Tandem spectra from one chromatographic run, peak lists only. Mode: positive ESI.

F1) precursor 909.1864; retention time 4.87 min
strong (>30%): 344.182
medium (5-30%): 213.093 228.147 245.112 345.186 345.257 360.198 472.245 560.301 583.328 584.323 638.347 653.360 661.888 748.434 766.436 834.619 905.479

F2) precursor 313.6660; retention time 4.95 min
strong (>30%): 178.058 188.043 206.056 273.134
medium (5-30%): 99.100 116.067 123.119 132.104 156.149 180.111 185.069 195.100 217.070 233.040 267.737 273.169 274.137 301.129

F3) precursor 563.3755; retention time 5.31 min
strong (>30%): 563.378
medium (5-30%): 133.109 144.929 162.057 204.101 229.153 253.176 305.067 318.862 322.125 324.140 336.402 383.132 397.201 399.264 404.700 446.540 476.239

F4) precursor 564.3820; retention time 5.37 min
strong (>30%): 129.076 151.006 223.101 229.121 231.090 238.160 250.964 277.065 302.943 355.202 367.182 383.055 385.070 432.977 451.162 455.258 511.731 564.381

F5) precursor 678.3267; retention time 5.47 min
strong (>30%): 183.150 211.145 325.132 326.205 353.127 354.132
medium (5-30%): 116.074 199.108 210.824 212.038 212.147 244.158 259.049 370.166 379.995 450.177 511.910 561.219

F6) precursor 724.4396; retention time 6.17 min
strong (>30%): 437.194
medium (5-30%): 119.085 148.091 176.071 227.007 264.184 276.172 284.050 328.680 361.229 384.106 438.197 438.253 439.204 454.884 595.090 616.156 618.037

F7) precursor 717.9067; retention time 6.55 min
strong (>30%): 325.271 466.291
medium (5-30%): 132.106 175.130 326.278 385.045 392.204 438.236 449.215 466.360 467.219 467.288 483.218 488.275 504.224 510.237 512.708 528.124

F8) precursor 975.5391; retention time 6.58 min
strong (>30%): 510.257
medium (5-30%): 131.114 325.273 328.071 355.002 365.275 466.296 488.275 509.402 509.563 511.259 526.230 602.206 606.584 651.307 732.215 933.233 942.175

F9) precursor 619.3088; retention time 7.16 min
strong (>30%): 619.308
medium (5-30%): 132.988 188.960 226.172 267.900 267.942 326.816 353.305 394.994 428.179 436.483 440.483 453.101 470.172 499.365 500.354 511.195 538.297

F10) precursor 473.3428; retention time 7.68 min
strong (>30%): 473.345
medium (5-30%): 121.100 164.933 175.033 178.942 196.098 205.119 222.118 237.145 243.128 251.128 267.093 323.157 341.114 342.191 345.180 356.960 433.124

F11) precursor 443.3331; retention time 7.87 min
strong (>30%): 443.335
medium (5-30%): 77.036 95.091 98.978 109.105 119.065 132.864 164.921 226.149 238.117 257.031 316.916 340.321 351.118 356.191 372.031 405.653 441.418

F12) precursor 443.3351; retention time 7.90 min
strong (>30%): 443.333
medium (5-30%): 74.077 134.992 150.125 159.114 162.047 164.931 175.036 211.017 224.975 230.124 283.056 302.866 353.170 375.193 376.253 399.236 401.217

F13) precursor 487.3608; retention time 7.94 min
strong (>30%): 487.362
medium (5-30%): 96.998 151.006 158.997 171.077 175.032 184.999 208.139 212.136 221.991 277.939 292.168 315.142 343.214 350.076 363.302 384.998 485.283

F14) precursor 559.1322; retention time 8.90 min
strong (>30%): 559.129
medium (5-30%): 85.065 87.047 101.097 125.094 144.078 164.942 177.077 225.061 227.130 257.232 281.987 282.062 357.058 419.286 428.257 452.403 495.001

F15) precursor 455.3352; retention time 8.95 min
strong (>30%): 455.333
medium (5-30%): 95.085 107.968 119.050 128.957 141.066 145.099 174.983 176.071 198.872 235.126 240.914 252.924 301.132 314.081 411.267 452.276 453.273

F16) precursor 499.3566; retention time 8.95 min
strong (>30%): 499.358
medium (5-30%): 107.051 162.014 185.016 200.012 203.074 207.125 223.091 256.308 274.108 285.275 335.217 336.226 381.317 382.257 402.735 457.385 461.300

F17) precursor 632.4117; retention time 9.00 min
strong (>30%): 632.412
medium (5-30%): 122.977 163.126 213.119 285.130 302.211 308.139 320.917 335.167 348.129 371.191 458.262 485.279 495.439 524.044 527.376 572.390 629.432

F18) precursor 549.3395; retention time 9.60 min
strong (>30%): 157.082 165.053 181.045 204.036 223.121 293.167 294.179 298.176 298.350 317.169 376.185 377.196 393.296 421.315 489.318 493.246 546.384 549.336

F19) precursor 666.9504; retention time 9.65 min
strong (>30%): 87.044 117.092 138.051 171.097 175.133 200.118 203.130 204.132 261.168 306.197 366.266 516.309 552.325 615.322 646.447 663.412 663.444 665.424

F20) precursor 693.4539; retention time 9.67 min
strong (>30%): 693.455
medium (5-30%): 132.104 138.098 211.098 212.096 242.290 279.120 282.274 309.160 439.240 505.348 506.350 577.316 683.225 690.458 690.853 691.438 691.489

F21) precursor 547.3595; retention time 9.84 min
strong (>30%): 157.084 413.264
medium (5-30%): 155.068 157.116 158.087 171.004 189.020 209.115 219.186 241.200 257.263 263.176 301.137 414.267 451.843 512.390 545.373 545.440

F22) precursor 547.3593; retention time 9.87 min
strong (>30%): 157.082 413.267 414.269
medium (5-30%): 80.947 106.950 121.063 159.117 180.074 183.149 197.113 248.129 289.101 298.344 301.139 304.123 360.322 501.310 517.402

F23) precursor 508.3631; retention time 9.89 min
strong (>30%): 149.023
medium (5-30%): 81.880 90.980 99.033 105.072 116.070 118.087 119.091 120.091 150.027 167.038 175.028 179.088 179.144 296.202 339.160 429.315 451.309

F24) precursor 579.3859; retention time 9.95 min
strong (>30%): 577.371 579.384
medium (5-30%): 98.074 157.077 193.104 227.103 232.134 281.189 296.329 322.307 371.188 399.276 521.306 530.339 536.380 537.309 550.585 576.897

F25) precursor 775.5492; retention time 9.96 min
strong (>30%): 115.081 117.091 175.134 186.122 215.149 233.175
medium (5-30%): 101.097 134.088 176.095 193.098 217.190 244.160 291.218 387.307 448.296 487.322 773.518 773.610

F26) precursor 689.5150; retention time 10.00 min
strong (>30%): 689.517
medium (5-30%): 176.061 183.063 217.064 341.195 367.282 408.195 465.305 498.341 606.449 614.755 631.423 632.448 634.474 654.524 668.106 686.446 687.425

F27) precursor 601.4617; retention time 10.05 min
strong (>30%): 601.463
medium (5-30%): 134.037 152.050 176.068 182.890 184.888 262.992 274.970 310.832 376.170 389.296 431.267 487.311 513.528 537.013 598.220 598.458 598.640

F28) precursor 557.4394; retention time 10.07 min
strong (>30%): 557.439
medium (5-30%): 87.044 137.072 143.114 148.927 163.096 169.026 175.032 184.886 216.923 245.109 275.987 303.992 327.219 373.889 390.188 515.319 555.353

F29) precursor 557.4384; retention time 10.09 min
strong (>30%): 557.441
medium (5-30%): 109.975 284.815 405.440 457.287
weak (<5%): 83.040 87.040 89.073 184.885 229.211 266.168 299.069 328.248 366.313 471.729 499.162 554.311 554.898

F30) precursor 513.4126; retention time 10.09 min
strong (>30%): 513.413
medium (5-30%): 226.899 307.171
weak (<5%): 137.824 151.118 182.950 193.178 203.125 246.237 256.258 274.269 314.680 336.810 347.325 427.270 457.278 475.129 511.262

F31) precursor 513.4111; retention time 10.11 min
strong (>30%): 513.412
medium (5-30%): 256.264
weak (<5%): 88.072 127.112 176.060 185.993 193.012 195.067 197.124 257.251 266.123 283.258 354.812 486.764 487.773 505.242 507.677 511.322

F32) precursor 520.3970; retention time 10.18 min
strong (>30%): 250.142 296.146 520.398
medium (5-30%): 53.918 149.095 151.135 191.106 192.110 192.129 197.118 208.130 232.132 251.147 349.179 381.350 407.232 447.304 461.004

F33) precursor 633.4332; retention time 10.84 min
strong (>30%): 631.398 633.433
medium (5-30%): 90.976 158.966 165.125 200.946 241.086 336.981 347.213 362.269 372.161 498.052 513.246 521.302 522.315 523.321 524.308 574.453

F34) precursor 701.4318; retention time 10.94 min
strong (>30%): 701.430
medium (5-30%): 58.980 174.198 213.018 216.932 244.174 268.852 294.904 389.247 407.305 445.157 554.357 633.429 635.713 641.913 642.437 655.064 699.455

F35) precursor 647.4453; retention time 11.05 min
strong (>30%): 193.050 647.440
medium (5-30%): 91.065 137.072 181.951 194.052 229.072 230.090 286.143 304.165 322.170 483.240 490.354 507.453 535.319 535.377 587.425 587.554

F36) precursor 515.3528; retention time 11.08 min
strong (>30%): 515.356
medium (5-30%): 105.075 162.049 175.059 175.949 176.066 177.048 177.067 200.876 223.011 257.286 280.973 298.207 336.040 336.799 372.161 433.012 469.308

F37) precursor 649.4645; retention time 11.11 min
strong (>30%): 647.441 649.462
medium (5-30%): 176.064 186.126 213.081 213.105 226.130 242.852 288.142 332.152 360.884 389.285 393.221 535.322 537.344 538.347 546.406 618.244

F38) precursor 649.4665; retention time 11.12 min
strong (>30%): 213.074 647.448 649.464
medium (5-30%): 167.069 190.128 200.953 218.922 258.158 306.000 363.212 475.304 535.323 536.324 537.344 539.360 646.282 646.631 646.944

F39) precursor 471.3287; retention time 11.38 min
strong (>30%): 471.324
medium (5-30%): 55.072 90.978 97.100 107.968 164.057 176.065 200.946 288.031 323.199 356.862 357.212 371.206 385.774 415.829 429.277 429.305 469.383

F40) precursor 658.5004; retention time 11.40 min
strong (>30%): 216.923 656.487 658.497
medium (5-30%): 177.146 218.921 243.078 259.164 305.174 382.952 386.094 386.176 399.124 417.244 434.250 545.359 546.380 547.390 549.337

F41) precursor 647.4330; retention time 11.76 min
strong (>30%): 608.419 647.433
medium (5-30%): 87.046 140.070 173.135 175.028 194.119 195.064 430.279 446.974 461.220 482.320 587.440 608.505 609.422 623.913 644.205 645.466

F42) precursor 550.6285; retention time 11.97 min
strong (>30%): 176.066 550.633
medium (5-30%): 107.966 162.056 203.037 204.923 238.903 239.167 268.294 282.986 316.927 316.980 343.126 343.225 367.021 414.983 469.250 548.351

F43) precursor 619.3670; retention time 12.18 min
strong (>30%): 619.364
medium (5-30%): 106.965 107.968 158.969 195.078 216.926 287.996 297.223 328.083 329.023 380.957 396.944 483.341 495.072 574.383 594.403 616.583 617.390

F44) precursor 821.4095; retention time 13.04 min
strong (>30%): 685.435 686.436
medium (5-30%): 87.047 117.089 158.118 158.138 159.158 163.104 181.957 203.125 243.934 304.061 340.314 414.088 685.113 685.541 687.431 688.444

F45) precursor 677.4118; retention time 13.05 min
strong (>30%): 495.266 551.329 607.389 663.455
medium (5-30%): 439.206 496.268 552.332 608.393 664.455 677.410
weak (<5%): 106.971 237.109 247.252 307.127 373.904 379.359 383.149 450.342

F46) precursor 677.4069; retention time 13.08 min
strong (>30%): 495.265 551.329 607.388 663.453
medium (5-30%): 134.014 313.190 375.798 383.143 439.201 496.270 551.419 552.331 607.470 608.391 664.454 677.411
weak (<5%): 163.167 383.194

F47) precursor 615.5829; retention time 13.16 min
strong (>30%): 615.580
medium (5-30%): 158.964 176.065 215.069 216.924 225.119 226.953 242.847 242.959 243.297 259.966 344.133 431.912 485.028 583.378 612.764 612.931 613.352

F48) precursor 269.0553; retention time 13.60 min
strong (>30%): 98.977 112.992 131.001 149.014
medium (5-30%): 82.981 86.979 97.989 102.848 128.897 160.880 164.988 169.955 177.006 180.934 188.002 195.019 210.908 246.918

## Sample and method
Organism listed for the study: Homo sapiens
MS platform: maXis
Preparation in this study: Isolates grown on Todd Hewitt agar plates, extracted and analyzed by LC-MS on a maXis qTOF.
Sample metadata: material: clinical isolate from cystic fibrosis patient; medium: Todd Hewitt agar
Data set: CF Strains Todd Hewitt Agar
